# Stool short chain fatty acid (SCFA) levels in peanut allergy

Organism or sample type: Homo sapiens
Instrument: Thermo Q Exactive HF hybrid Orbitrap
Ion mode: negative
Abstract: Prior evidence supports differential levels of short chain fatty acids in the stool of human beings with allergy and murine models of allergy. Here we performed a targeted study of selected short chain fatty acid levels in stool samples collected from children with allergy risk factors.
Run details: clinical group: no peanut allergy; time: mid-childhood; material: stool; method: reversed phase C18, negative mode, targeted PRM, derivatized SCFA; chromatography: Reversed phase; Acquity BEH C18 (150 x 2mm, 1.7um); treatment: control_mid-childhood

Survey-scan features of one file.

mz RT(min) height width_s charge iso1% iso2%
421.226 9.87 7.5e3 19 - - -
159.981 9.87 6.6e3 17 - - -
285.170 9.87 5.9e3 2 - - -
409.166 9.87 7.3e3 6 - - -
187.133 9.87 6.7e3 4 - - -
366.978 9.88 1.8e4 3 - - -
439.140 9.88 1.7e4 8 - - -
271.085 9.88 1.2e4 3 - - -
253.903 9.88 7.2e3 10 - - -
286.969 9.88 6.7e3 3 - - -
214.144 9.88 6.2e3 3 - - -
228.095 9.88 5.7e3 6 - - -
338.075 9.88 2.7e4 3 - - -
325.079 9.88 1.2e4 16 - - -
400.909 9.88 8.8e3 16 - - -
259.909 9.88 6.9e3 8 - - -
312.935 9.88 6.5e3 5 - - -
385.938 9.88 6.4e3 8 - - -
398.886 9.88 6.2e3 2 - - -
368.976 9.88 1.2e4 3 - - -
190.946 9.89 1.2e4 26 - - -
244.985 9.89 6.5e3 6 - - -
269.139 9.89 1.2e4 10 - - -
343.175 9.89 7.5e3 3 - - -
243.955 9.89 7.5e3 19 - - -
265.030 9.89 6.2e3 12 - - -
247.889 9.90 6.3e3 2 - - -
218.969 9.90 6.0e3 2 - - -
379.176 9.91 1.6e4 5 - - -
273.170 9.91 8.9e3 3 - - -
379.233 9.91 6.4e3 6 - - -
175.060 9.91 5.9e3 4 - - -
333.170 9.91 6.8e3 3 - - -
169.049 9.91 6.4e3 5 - - -
367.906 9.91 5.9e3 3 - - -
431.228 9.92 8.7e3 3 - - -
385.168 9.92 2.0e4 12 - - -
427.858 9.92 9.9e3 65 - - -
430.860 9.92 8.6e3 12 - - -
253.144 9.92 5.9e3 2 - - -
297.244 9.93 2.1e4 13 - - -
356.198 9.93 2.0e4 17 - - -
174.996 9.93 1.4e4 7 - - -
325.288 9.93 1.2e4 13 - - -
181.015 9.93 8.8e3 36 - - -
335.186 9.93 8.0e3 5 - - -
181.931 9.93 7.0e3 10 - - -
385.132 9.93 1.6e4 5 - - -
395.207 9.93 6.2e3 2 - - -
381.191 9.93 1.6e4 5 - - -
356.923 9.93 9.0e3 19 - - -
257.175 9.95 9.1e3 18 - - -
287.222 9.95 7.7e3 2 - - -
215.092 9.95 7.5e3 35 - - -
292.986 9.95 6.6e3 6 - - -
197.922 9.95 6.5e3 5 - - -
316.905 9.96 6.8e3 2 - - -
275.905 9.96 6.4e3 2 - - -
153.867 9.96 5.8e3 4 - - -
373.168 9.96 5.7e3 3 - - -
396.117 9.97 1.9e4 3 - - -
313.111 9.97 7.5e3 9 - - -
357.190 9.97 7.3e3 9 - - -
201.076 9.97 5.7e3 5 - - -
336.175 9.97 1.3e4 6 - - -
344.161 9.97 6.8e3 12 - - -
420.906 9.97 6.1e3 2 - - -
331.079 9.97 1.9e4 3 - - -
319.113 9.97 1.2e4 3 - - -
442.122 9.97 8.1e3 2 - - -
411.854 9.97 6.3e3 3 - - -
259.816 9.97 5.9e3 2 - - -
263.889 9.98 6.2e3 7 - - -
159.101 9.98 6.2e3 4 - - -
297.061 9.98 1.6e4 10 - - -
309.856 9.98 8.0e3 8 - - -
384.146 9.98 7.7e3 12 - - -
375.181 9.99 2.3e4 3 1 29 -
397.162 9.99 1.8e4 3 - - -
190.948 9.99 1.5e4 3 - - -
383.207 9.99 9.5e3 4 - - -
266.994 9.99 7.0e3 4 - - -
345.170 9.99 1.5e4 3 - - -
156.065 10.00 5.8e3 3 - - -
169.832 10.00 8.8e3 7 - - -
173.117 10.00 7.2e3 12 - - -
279.084 10.00 6.6e3 11 - - -
178.814 10.00 6.1e3 4 - - -
234.157 10.00 5.8e3 13 - - -
174.996 10.01 1.2e4 6 - - -
423.182 10.01 1.1e4 15 - - -
369.905 10.01 8.0e3 6 - - -
184.895 10.01 6.1e3 1 - - -
402.898 10.01 5.7e3 5 - - -
294.984 10.02 8.3e3 49 - - -
385.938 10.02 7.8e3 3 - - -
159.938 10.02 6.0e3 10 - - -
379.233 10.02 6.0e3 7 - - -
190.948 10.03 1.7e4 3 - - -
315.143 10.03 1.7e4 4 - - -
449.122 10.03 9.4e3 4 - - -
461.122 10.03 8.7e3 7 - - -
201.076 10.03 6.4e3 3 - - -
424.911 10.03 5.9e3 2 - - -
420.906 10.03 5.9e3 6 - - -
316.905 10.03 5.7e3 4 - - -
373.149 10.04 1.2e4 5 - - -
425.109 10.04 8.0e3 6 - - -
341.160 10.04 7.9e3 2 - - -
267.143 10.04 7.0e3 9 - - -
316.896 10.04 6.7e3 7 - - -
387.148 10.04 8.0e3 7 - - -
365.888 10.04 7.4e3 9 - - -
369.173 10.04 6.8e3 3 - - -
443.168 10.05 9.3e3 2 - - -
371.106 10.05 7.0e3 2 - - -
394.138 10.05 6.9e3 4 - - -
202.960 10.05 6.2e3 2 - - -
312.935 10.05 6.0e3 5 - - -
187.133 10.05 6.5e3 4 - - -
426.847 10.05 5.7e3 3 - - -
342.821 10.06 1.2e4 5 - - -
307.890 10.06 9.6e3 19 - - -
285.126 10.06 9.4e3 7 - - -
243.159 10.06 8.0e3 2 - - -
244.985 10.06 6.6e3 7 - - -
384.146 10.06 6.5e3 3 - - -
174.914 10.06 1.4e4 11 - - -
338.825 10.06 1.2e4 5 - - -
213.149 10.06 6.7e3 3 - - -
309.856 10.06 6.0e3 4 - - -
367.906 10.06 5.9e3 6 - - -
389.891 10.06 5.8e3 2 - - -
340.823 10.07 2.7e4 5 - - -
256.101 10.07 9.0e3 4 - - -
243.955 10.07 7.2e3 7 - - -
181.931 10.07 5.9e3 7 - - -
217.927 10.07 1.4e4 4 - - -
409.166 10.07 6.5e3 4 - - -
190.948 10.07 1.7e4 4 - - -
305.917 10.07 6.9e3 21 - - -
437.848 10.07 6.4e3 3 - - -
323.149 10.07 6.1e3 3 - - -
293.179 10.07 6.0e3 2 - - -
342.872 10.07 5.9e3 7 - - -
215.929 10.08 1.6e4 4 - - -
341.094 10.09 1.1e4 2 - - -
368.113 10.09 8.5e3 3 - - -
344.125 10.09 8.0e3 5 - - -
393.079 10.09 7.8e3 3 - - -
228.993 10.09 6.4e3 12 - - -
423.145 10.09 2.5e4 5 - - -
330.084 10.09 2.3e4 3 - - -
339.144 10.09 1.5e4 8 - - -
211.054 10.09 1.5e4 3 - - -
257.139 10.09 1.1e4 12 - - -
223.901 10.09 9.2e3 37 - - -
246.072 10.09 8.5e3 5 - - -
159.981 10.09 6.4e3 7 - - -
193.931 10.09 6.0e3 3 - - -
463.138 10.10 1.2e4 9 - - -
180.929 10.10 8.1e3 11 - - -
325.900 10.10 7.9e3 24 - - -
256.938 10.10 6.8e3 9 - - -
209.012 10.10 6.2e3 5 - - -
339.126 10.10 2.5e4 4 - - -
165.042 10.10 1.7e4 3 - - -
352.127 10.10 8.0e3 2 - - -
421.226 10.10 6.3e3 8 - - -
315.833 10.10 6.2e3 10 - - -
214.144 10.10 6.2e3 11 - - -
175.060 10.10 5.9e3 8 - - -
336.855 10.10 5.7e3 11 - - -
227.041 10.11 1.8e4 3 - - -
371.189 10.11 1.8e4 5 - - -
254.905 10.11 8.4e3 4 - - -
322.904 10.11 6.7e3 12 - - -
491.133 10.11 6.2e3 3 - - -
361.954 10.11 6.1e3 2 - - -
274.960 10.11 6.0e3 4 - - -
297.243 10.13 1.4e4 10 - - -
154.995 10.13 7.0e3 5 - - -
269.139 10.13 1.3e4 6 - - -
313.175 10.13 7.5e3 4 - - -
437.070 10.13 7.1e3 3 - - -
313.111 10.13 6.8e3 4 - - -
365.196 10.13 6.4e3 4 - - -
392.869 10.13 6.1e3 4 - - -
309.170 10.13 1.6e4 5 - - -
292.870 10.14 1.0e4 36 - - -
371.106 10.14 5.9e3 3 - - -
169.049 10.14 5.9e3 6 - - -
169.086 10.14 7.4e3 9 - - -
355.176 10.14 6.0e3 2 - - -
347.147 10.15 1.7e4 4 - - -
439.140 10.15 6.3e3 4 - - -
393.153 10.15 1.5e4 4 - - -
388.891 10.15 9.6e3 57 - - -
384.146 10.15 6.1e3 3 - - -
415.135 10.16 9.6e3 4 - - -
